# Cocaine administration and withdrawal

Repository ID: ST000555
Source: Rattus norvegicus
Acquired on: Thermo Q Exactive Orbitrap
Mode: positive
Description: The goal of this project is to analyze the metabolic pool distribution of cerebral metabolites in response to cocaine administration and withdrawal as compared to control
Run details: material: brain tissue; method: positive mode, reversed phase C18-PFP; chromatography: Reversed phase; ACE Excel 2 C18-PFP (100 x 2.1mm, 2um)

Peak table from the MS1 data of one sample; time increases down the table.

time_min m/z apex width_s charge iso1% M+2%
2.78 553.9 2.6e4 4 - - -
2.78 794.1 2.5e4 9 - - -
2.78 594.8 2.4e4 3 - - -
2.79 238.2 9.4e4 2 - - -
2.79 531.5 7.4e4 4 - - -
2.79 332.1 4.5e4 3 - - -
2.79 240.2 3.5e4 2 - - -
2.79 302.1 3.3e4 3 - - -
2.79 92.5 2.5e4 2 - - -
2.79 534.0 2.5e4 4 - - -
2.79 576.5 2.2e4 5 - - -
2.79 334.2 6.1e4 2 1 22 -
2.79 435.3 4.9e4 2 - - -
2.79 632.5 2.7e4 3 - - -
2.79 741.7 2.3e4 2 - - -
2.79 550.0 2.2e4 2 - - -
2.80 323.1 1.0e5 2 1 22 -
2.80 819.3 4.5e4 4 1 39 -
2.80 653.2 4.0e4 5 - - -
2.80 668.7 3.5e4 7 - - -
2.80 790.7 2.8e4 3 - - -
2.80 321.2 2.6e4 2 - - -
2.80 622.5 2.6e4 4 - - -
2.80 985.8 2.5e4 2 - - -
2.80 576.8 2.5e4 4 - - -
2.80 840.3 2.4e4 4 - - -
2.81 808.6 1.1e5 4 - - -
2.81 739.8 7.0e4 3 1 32 -
2.81 714.3 6.8e4 2 - - -
2.81 563.5 6.8e4 3 - - -
2.81 819.0 6.2e4 2 1 29 -
2.81 845.9 4.9e4 2 - - -
2.81 564.0 4.7e4 2 - - -
2.81 775.9 3.5e4 3 - - -
2.81 473.1 3.3e4 3 - - -
2.81 619.8 2.9e4 4 - - -
2.81 751.1 2.8e4 5 - - -
2.81 530.5 2.5e4 3 - - -
2.81 429.1 3.9e4 3 - - -
2.81 803.3 3.4e4 3 - - -
